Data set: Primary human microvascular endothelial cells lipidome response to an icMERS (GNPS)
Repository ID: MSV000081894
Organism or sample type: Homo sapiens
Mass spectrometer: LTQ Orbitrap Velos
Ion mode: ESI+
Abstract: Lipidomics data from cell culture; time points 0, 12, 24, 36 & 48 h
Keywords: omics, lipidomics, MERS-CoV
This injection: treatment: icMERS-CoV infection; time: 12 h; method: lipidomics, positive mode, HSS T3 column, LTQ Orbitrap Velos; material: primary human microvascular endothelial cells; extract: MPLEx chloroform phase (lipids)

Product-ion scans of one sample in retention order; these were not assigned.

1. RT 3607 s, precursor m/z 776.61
{"ions": {"184.075": 100, "185.121": 2, "186.075": 1, "385.298": 4, "386.291": 5, "387.327": 1, "390.319": 4, "392.312": 15, "414.429": 1, "493.437": 1, "511.374": 3, "591.594": 16, "613.735": 2, "633.710": 2, "634.846": 2, "635.666": 14, "653.668": 7, "732.687": 2, "733.649": 89, "758.170": 2, "758.798": 5, "759.885": 1}}

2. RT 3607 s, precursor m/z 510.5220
{"ions": {"123.117": 1, "255.264": 2, "272.331": 1, "283.354": 1, "297.363": 1, "311.380": 2, "325.248": 2, "326.397": 3, "338.700": 1, "340.362": 1, "367.327": 5, "395.453": 1, "409.440": 1, "450.539": 1, "454.535": 1, "455.426": 1, "467.398": 2, "474.516": 1, "482.573": 1, "491.939": 5, "492.819": 38, "493.542": 100}}

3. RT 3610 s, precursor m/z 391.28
{"ions": {"71.079": 12, "93.031": 4, "95.099": 8, "105.091": 5, "109.095": 6, "113.109": 29, "123.107": 5, "131.081": 8, "133.079": 5, "135.108": 5, "145.122": 5, "147.136": 5, "148.991": 100, "159.136": 6, "163.173": 6, "167.033": 21, "173.126": 8, "177.219": 4, "187.137": 5, "191.215": 4, "205.141": 5, "261.030": 13, "279.138": 81, "292.305": 16, "293.267": 10, "299.283": 17, "317.345": 13, "373.317": 12}}

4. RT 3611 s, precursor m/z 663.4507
{"ions": {"439.202": 13, "495.264": 100, "551.327": 76, "607.390": 22, "663.451": 2}}

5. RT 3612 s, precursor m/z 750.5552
{"ions": {"174.204": 3, "184.073": 100, "185.076": 26, "186.076": 10, "197.825": 3, "216.955": 3, "234.073": 3, "267.173": 3, "297.265": 3, "330.282": 3, "339.116": 3, "361.278": 5, "375.782": 4, "387.292": 7, "420.952": 3, "521.319": 3, "551.331": 4, "683.490": 3, "702.214": 4, "704.266": 4, "727.506": 3}}

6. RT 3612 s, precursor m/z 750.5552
{"ions": {"184.070": 100, "185.099": 30, "186.050": 7, "337.396": 3, "361.319": 16, "364.370": 38, "387.371": 16, "390.291": 55, "392.291": 8, "400.952": 3, "484.235": 2, "510.412": 4, "565.782": 9, "579.808": 3, "589.679": 2, "607.042": 6, "607.721": 5, "608.792": 3, "609.651": 14, "626.829": 4, "663.495": 30, "664.930": 3, "714.959": 4, "715.789": 5, "731.949": 2, "732.684": 20, "733.904": 9, "741.665": 8}}

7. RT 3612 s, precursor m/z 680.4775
{"ions": {"167.143": 1, "278.257": 1, "311.315": 100, "323.375": 6, "374.236": 2, "384.811": 1, "427.471": 2, "435.451": 3, "443.446": 2, "471.692": 1, "476.704": 2, "513.579": 1, "535.634": 2, "536.592": 1, "537.481": 11, "550.697": 3, "603.643": 2, "607.442": 1, "617.652": 3, "624.591": 3, "628.114": 2, "634.797": 2, "644.858": 2, "645.741": 8, "662.073": 4, "662.903": 42, "663.673": 40, "671.357": 1}}

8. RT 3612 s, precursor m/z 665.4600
{"ions": {"163.810": 1, "190.865": 2, "275.286": 2, "318.078": 2, "404.097": 2, "439.202": 3, "440.205": 14, "441.209": 10, "495.264": 11, "496.268": 64, "497.271": 100, "551.323": 5, "552.330": 42, "553.333": 90, "608.395": 7, "609.396": 26}}

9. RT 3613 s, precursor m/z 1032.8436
{"ions": {"120.000": 5, "179.816": 6, "215.015": 4, "245.941": 5, "281.247": 22, "309.278": 100, "337.309": 55, "370.403": 28, "411.888": 5, "688.843": 5, "869.788": 4}}

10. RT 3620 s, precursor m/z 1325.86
{"ions": {"383.098": 5, "439.282": 3, "495.319": 18, "551.484": 27, "607.383": 47, "608.203": 3, "662.617": 3, "663.491": 100, "693.667": 2, "713.838": 2, "760.543": 3, "788.731": 15, "848.706": 3, "907.709": 2, "942.804": 3, "971.766": 2, "1069.703": 2, "1104.934": 11, "1121.639": 2, "1122.861": 4, "1212.375": 2, "1263.003": 2, "1267.973": 2, "1290.044": 3, "1291.108": 2, "1307.219": 1, "1308.049": 7, "1308.899": 3}}

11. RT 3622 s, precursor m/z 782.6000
{"ions": {"184.060": 5, "364.290": 5, "365.324": 6, "366.339": 2, "390.312": 45, "391.346": 64, "392.349": 50, "393.370": 20, "394.346": 4, "417.367": 1, "418.387": 4, "419.394": 4, "641.651": 100, "723.603": 6, "739.803": 1, "763.791": 5, "764.710": 18}}

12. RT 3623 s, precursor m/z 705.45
{"ions": {"97.924": 2, "184.073": 100, "185.076": 12, "215.167": 3, "248.226": 3, "281.187": 2, "313.273": 14, "314.277": 12, "358.366": 3, "439.736": 2, "465.504": 3, "512.938": 3, "547.869": 2, "705.459": 4}}
